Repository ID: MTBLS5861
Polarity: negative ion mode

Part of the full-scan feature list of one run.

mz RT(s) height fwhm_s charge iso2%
599.958 410 2.3e4 7 1 -
258.726 410 2.3e4 7 - -
599.987 410 2.3e4 7 1 -
255.929 410 2.2e4 9 - -
255.852 410 2.1e4 9 - -
255.778 410 2.1e4 7 - -
599.873 410 2.1e4 7 3 -
600.536 410 2.1e4 7 - -
258.614 410 2.1e4 9 - -
255.946 410 2.1e4 9 - -
255.909 410 2.1e4 9 - -
600.015 410 2.0e4 7 - -
599.844 410 1.9e4 7 3 -
258.433 410 1.9e4 9 - -
255.890 410 1.8e4 9 - -
600.564 410 1.8e4 7 - -
599.814 410 1.7e4 7 - -
1207.641 410 1.7e4 7 - -
255.834 410 1.6e4 9 - -
259.009 410 1.6e4 7 - -
1124.631 410 1.6e4 7 - -
625.320 410 1.5e4 13 - -
258.932 410 1.5e4 7 - -
697.253 410 1.5e4 7 - -
601.079 410 1.5e4 7 - -
255.872 410 1.4e4 7 - -
601.023 410 1.3e4 7 - -
258.521 410 1.3e4 7 - -
258.857 410 1.2e4 7 - -
681.325 410 1.2e4 10 - -
715.243 410 1.2e4 7 - -
600.935 410 1.2e4 7 - -
622.339 410 1.1e4 12 - -
777.204 410 1.1e4 7 - -
419.258 410 1.1e4 26 - -
257.026 410 1.1e4 7 - -
509.044 410 1.1e4 7 - -
255.336 412 2.0e5 9 1 -
390.269 412 6.5e4 9 - -
484.333 412 5.0e4 9 - -
437.268 412 3.9e4 12 - -
255.447 412 2.5e4 10 - -
560.338 412 2.4e4 9 - -
624.227 412 1.5e4 7 1 -
288.293 412 1.3e4 14 - -
1221.634 412 1.2e4 7 1 53
650.333 416 5.1e4 9 1 -
489.370 416 3.0e4 7 - -
489.393 416 2.3e4 7 - -
585.265 416 1.8e4 9 1 -
511.305 416 1.8e4 9 - -
589.205 416 1.5e4 7 - -
626.342 416 1.3e4 10 - -
520.306 416 1.2e4 9 - -
283.111 417 1.9e5 9 1 -
355.265 417 4.4e4 7 1 -
267.079 417 3.5e4 7 - -
251.048 417 3.3e4 7 - -
739.370 417 2.5e4 9 1 23
684.367 417 2.5e4 9 1 70
427.323 417 1.8e4 7 - -
552.332 417 1.5e4 7 - -
634.339 417 1.3e4 12 1 -
283.258 419 2.0e5 7 - -
281.417 419 1.4e5 5 1 -
636.354 419 3.8e4 9 1 15
281.763 419 2.9e4 7 3 -
363.252 419 2.8e4 9 - -
281.704 419 2.8e4 9 3 -
281.606 419 2.8e4 7 3 -
281.743 419 2.7e4 7 3 -
281.801 419 2.7e4 9 3 -
281.646 419 2.4e4 7 3 -
281.627 419 2.3e4 9 3 -
725.391 419 2.3e4 12 - -
735.299 419 2.3e4 7 1 -
674.370 419 2.2e4 9 1 -
281.725 419 2.2e4 9 3 -
652.350 419 1.8e4 14 1 -
281.898 419 1.7e4 9 - -
281.859 419 1.6e4 7 - -
282.477 419 1.6e4 7 - -
660.390 419 1.6e4 12 1 -
281.685 421 2.8e4 9 3 -
281.666 421 2.4e4 9 3 -
386.274 421 1.8e4 9 - -
281.840 421 1.6e4 7 - -
578.348 421 1.3e4 11 1 -
332.268 423 2.0e5 9 1 -
438.298 423 3.5e4 9 - -
914.507 423 3.5e4 56 - -
536.210 423 2.0e4 7 - -
668.377 423 1.5e4 14 1 -
744.412 423 1.3e4 16 1 -
694.390 424 2.0e4 10 1 45
676.384 424 1.8e4 12 1 -
358.297 424 1.6e4 7 - -
431.317 424 1.1e4 11 - -
882.485 424 1.1e4 17 - -
692.381 426 1.9e4 12 1 -
466.295 426 1.4e4 7 - -
312.958 426 1.3e4 167 - -
562.226 428 3.0e4 9 1 -
1143.596 428 1.4e4 17 1 46
920.513 428 1.4e4 29 1 54
812.439 428 1.2e4 12 1 -
934.502 428 1.2e4 19 1 74
613.338 428 1.1e4 7 - -
732.412 428 1.1e4 31 1 -
688.385 428 1.0e4 26 - -
670.375 430 1.6e4 12 1 -
638.372 430 1.3e4 17 1 100
562.353 430 1.1e4 10 - -
765.424 430 1.1e4 12 - -
1119.596 430 1.1e4 18 1 39
307.265 431 1.4e5 8 1 -
274.280 431 1.2e4 7 - -
384.313 433 3.0e4 7 - -
903.508 433 2.1e4 34 - -
900.493 433 1.7e4 19 - -
614.347 433 1.2e4 22 1 -
678.399 433 1.1e4 24 1 -
702.401 433 1.0e4 24 1 -
918.503 435 2.6e4 29 1 -
912.493 435 2.4e4 43 - -
904.518 435 2.0e4 36 - -
628.365 435 1.9e4 10 1 -
714.401 435 1.8e4 13 1 -
588.369 435 1.7e4 17 1 -
627.365 435 1.3e4 8 - -
778.476 435 1.3e4 17 - -
981.522 435 1.1e4 27 1 -
896.497 436 2.8e4 49 - -
357.280 436 2.0e4 10 1 -
327.291 436 2.0e4 10 - -
666.399 436 1.7e4 8 1 -
698.405 436 1.6e4 25 1 -
684.391 436 1.5e4 13 1 -
724.389 436 1.2e4 8 - -
564.332 438 6.6e4 8 1 15
546.322 438 4.2e4 8 1 -
295.265 438 3.0e4 10 1 -
680.413 438 1.9e4 13 1 -
586.352 438 1.8e4 13 1 -
664.258 438 1.1e4 8 - -
596.359 440 7.9e4 8 1 17
437.268 440 5.8e4 10 1 -
886.513 440 5.4e4 42 1 -
868.502 440 4.3e4 37 1 -
900.516 440 4.2e4 27 - -
610.374 440 3.6e4 8 1 32
902.508 440 3.3e4 31 - -
965.525 440 3.1e4 32 1 -
888.524 440 2.7e4 40 - -
716.416 440 2.5e4 10 1 -
842.485 440 2.4e4 41 1 -
947.515 440 2.1e4 46 - -
905.512 440 1.8e4 37 1 51
463.286 440 1.7e4 8 - -
726.401 440 1.5e4 15 1 -
816.478 440 1.2e4 18 - -
652.382 440 1.2e4 18 1 -
519.271 440 1.1e4 7 - -
421.273 440 1.1e4 18 - -
506.327 441 1.3e5 12 1 -
870.516 441 6.4e4 40 1 -
578.348 441 4.7e4 8 1 -
884.500 441 4.6e4 20 1 -
312.853 441 3.2e4 27 - -
872.529 441 3.0e4 42 - -
874.518 441 2.1e4 25 - -
622.375 441 1.7e4 10 - -
560.337 441 1.6e4 8 - -
840.470 441 1.5e4 37 - -
654.379 441 1.5e4 29 1 -
648.390 441 1.4e4 15 1 -
728.416 441 1.3e4 20 1 -
866.486 441 1.3e4 31 1 -
606.252 441 1.2e4 8 - -
803.439 441 1.1e4 7 1 -
450.300 441 1.0e4 7 - -
1003.678 443 4.8e4 7 1 -
961.631 443 3.6e4 8 - -
312.872 443 3.1e4 115 - -
312.896 443 2.8e4 139 - -
312.915 443 1.8e4 192 - -
814.492 443 1.5e4 30 - -
596.233 443 1.2e4 8 - -
580.237 445 1.4e5 8 1 12
949.533 445 5.4e4 19 1 -
608.395 445 2.5e4 8 - -
562.314 445 2.3e4 10 - -
983.612 445 2.2e4 7 - -
333.281 445 1.7e4 7 - -
418.301 445 1.7e4 7 - -
1127.602 445 1.6e4 15 1 44
604.364 445 1.6e4 17 - -
534.358 445 1.5e4 10 - -
563.307 445 1.2e4 15 - -
552.332 445 1.0e4 8 - -
482.256 445 1.0e4 70 2 -
422.352 446 8.2e4 7 1 -
880.502 446 4.0e4 34 1 -
624.364 446 2.2e4 10 - -
913.502 446 1.5e4 61 - -
370.280 446 1.3e4 7 - -
662.406 446 1.3e4 12 - -
565.289 446 1.3e4 12 - -
875.510 446 1.1e4 37 - -
606.344 448 4.4e4 9 1 25
712.401 448 3.5e4 7 1 -
638.382 448 1.8e4 10 1 -
796.485 448 1.4e4 19 1 -
710.407 448 1.3e4 27 1 -
286.453 450 1.5e5 7 1 -
284.396 450 1.0e5 10 - -
283.664 450 8.1e4 9 3 -
283.500 450 7.0e4 7 - -
100.933 450 4.4e4 79 - -
286.802 450 3.9e4 9 3 -
286.743 450 3.7e4 9 3 -
286.724 450 3.6e4 9 3 -
286.782 450 3.6e4 9 - -
368.287 450 3.4e4 10 - -
286.704 450 3.4e4 9 3 -
548.338 450 3.4e4 9 - -
286.764 450 3.3e4 9 3 -
286.644 450 3.3e4 10 3 -
286.841 450 3.2e4 9 - -
286.666 450 3.2e4 9 3 -
530.327 450 3.1e4 9 - -
284.475 450 3.1e4 10 - -
592.364 450 3.1e4 9 1 -
286.685 450 3.0e4 9 3 -
630.380 450 2.9e4 12 1 -
606.380 450 2.8e4 10 1 -
620.359 450 2.7e4 10 1 -
286.821 450 2.4e4 7 - -
383.191 450 2.3e4 7 - -
286.880 450 2.3e4 9 - -
286.900 450 2.1e4 7 - -
286.940 450 2.1e4 10 - -
284.217 450 2.1e4 9 - -
284.628 450 2.0e4 9 3 -
284.554 450 1.9e4 7 - -
285.194 450 1.7e4 9 3 -
285.153 450 1.5e4 9 - -
285.133 450 1.5e4 9 2 -
287.842 450 1.5e4 7 2 -
286.961 450 1.4e4 9 - -
287.901 450 1.4e4 7 - -
285.065 450 1.2e4 9 - -
285.474 450 1.2e4 9 - -
287.822 450 1.2e4 7 - -
284.805 450 1.2e4 7 - -
668.396 450 1.1e4 29 - -
284.375 451 2.2e5 10 - -
284.316 451 2.0e5 10 1 -
284.338 451 1.2e5 10 1 -
283.782 451 9.9e4 10 3 -
283.542 451 9.8e4 9 3 -
283.760 451 9.0e4 10 3 -
283.703 451 8.7e4 9 3 -
283.742 451 8.4e4 10 3 -
365.268 451 7.7e4 10 1 -
283.683 451 7.7e4 10 3 -
283.623 451 7.6e4 9 3 -
283.564 451 7.2e4 10 3 -
283.604 451 7.0e4 9 3 -
283.644 451 6.8e4 10 3 -
283.857 451 6.2e4 10 - -
283.798 451 5.3e4 9 - -
283.838 451 4.6e4 10 3 -
604.409 451 4.3e4 7 1 -
283.584 451 4.2e4 9 - -
284.497 451 4.2e4 10 - -
696.403 451 3.5e4 9 1 -
580.364 451 3.3e4 10 - -
284.711 451 2.9e4 9 2 -
284.827 451 2.8e4 10 - -
284.688 451 2.7e4 9 - -
284.848 451 2.7e4 9 1 -
116.928 451 2.4e4 75 - -
284.767 451 2.4e4 9 - -
537.075 451 2.1e4 9 - -
284.650 451 2.0e4 9 - -
286.607 451 1.9e4 9 - -
441.255 451 1.7e4 9 - -
284.609 451 1.6e4 9 - -
115.920 451 1.6e4 77 - -
284.905 451 1.6e4 9 - -
284.925 451 1.5e4 9 - -
284.594 451 1.4e4 9 - -
284.669 451 1.3e4 7 - -
403.266 451 1.1e4 9 - -
754.433 451 1.1e4 36 1 -
285.553 451 1.1e4 9 - -
285.574 451 1.1e4 7 3 -
285.009 451 1.1e4 7 - -
445.276 451 1.0e4 7 - -
283.529 453 5.4e4 10 - -
642.380 453 2.1e4 14 1 -
627.350 453 1.6e4 15 - -
562.353 453 1.6e4 7 - -
594.378 453 1.2e4 9 - -
283.412 455 1.4e5 12 2 -
882.516 455 8.4e4 38 1 -
858.522 455 2.3e4 20 - -
632.395 455 1.5e4 12 1 -
884.527 457 4.1e4 29 - -
359.296 457 4.1e4 7 1 -
850.491 457 1.5e4 42 1 -
756.448 457 1.5e4 12 1 -
644.394 457 1.2e4 29 - -
894.493 457 1.2e4 54 - -
854.522 458 8.7e4 43 1 -
564.241 458 5.1e4 8 1 16
931.521 458 4.9e4 19 - -
826.490 458 3.8e4 50 1 -
590.348 458 2.6e4 8 1 -
889.517 458 2.3e4 37 1 -
313.080 458 1.8e4 7 - -
546.319 458 1.5e4 10 - -
876.520 458 1.3e4 24 - -
766.433 458 1.2e4 12 1 -
856.534 460 3.9e4 43 1 -
834.496 460 1.9e4 60 - -
656.395 460 1.7e4 17 1 -
824.475 460 1.7e4 51 - -
467.332 460 1.3e4 7 - -
590.385 462 2.0e4 10 1 -
859.520 462 1.3e4 28 - -
490.332 462 1.3e4 7 - -
694.413 462 1.0e4 38 - -
863.509 462 1.0e4 42 - -
576.369 463 1.4e4 10 - -
386.328 463 1.4e4 7 - -
614.384 463 1.4e4 12 1 -
852.508 465 4.3e4 51 1 -
467.308 465 2.5e4 7 - -
935.548 465 2.0e4 43 1 -
481.203 465 1.8e4 7 - -
670.411 465 1.6e4 12 1 -
626.385 465 1.1e4 18 1 -
618.422 467 2.1e4 10 1 -
335.296 467 1.3e4 8 - -
860.531 467 1.3e4 34 - -
788.504 467 1.1e4 23 - -
367.359 467 1.1e4 212 1 -
339.327 467 1.1e4 104 - -
297.280 468 1.3e5 8 1 -
828.505 468 3.2e4 60 - -
846.516 468 2.8e4 37 - -
844.500 468 2.1e4 59 1 -
381.338 470 4.1e4 10 1 -
864.554 470 3.3e4 8 1 -
874.535 470 1.6e4 10 - -
672.426 470 1.6e4 10 - -
682.411 470 1.3e4 17 1 -
750.438 470 1.0e4 10 1 -
405.305 472 1.7e4 35 1 -
835.502 472 1.1e4 48 - -
158.975 473 6.9e4 77 1 -
830.521 473 6.0e4 26 1 -
426.361 473 2.3e4 7 - -
543.261 473 1.7e4 7 - -
610.410 473 1.6e4 8 - -
684.425 473 1.2e4 13 1 -
534.358 473 1.2e4 13 1 -
505.376 473 1.1e4 35 1 -
536.373 473 1.1e4 8 - -
860.559 473 1.1e4 16 - -
768.485 473 1.0e4 29 - -
446.332 475 1.5e5 8 1 9
391.289 475 8.0e4 33 1 9
1194.563 475 4.3e4 10 2 -
864.507 475 3.6e4 48 - -
1215.570 475 3.4e4 10 2 -
858.547 475 2.5e4 26 1 -
580.364 475 2.0e4 8 - -
848.561 475 1.8e4 10 1 -
772.512 475 1.5e4 28 1 -
796.040 475 1.5e4 7 3 -
847.518 475 1.5e4 38 - -
941.540 475 1.2e4 33 1 -
876.538 475 1.2e4 31 - -
806.464 475 1.1e4 10 1 -
810.044 475 1.1e4 8 3 -
696.424 475 1.1e4 25 1 -
452.375 475 1.1e4 7 - -
867.526 476 1.2e5 29 1 19
508.342 476 4.1e4 13 1 -
472.348 476 2.8e4 8 1 -
654.416 476 1.0e4 13 - -
824.511 476 1.0e4 13 - -
417.325 478 1.6e4 10 - -
353.343 478 1.4e4 175 - -
397.333 478 1.4e4 10 - -
780.489 478 1.2e4 16 - -
896.568 478 1.1e4 16 1 -
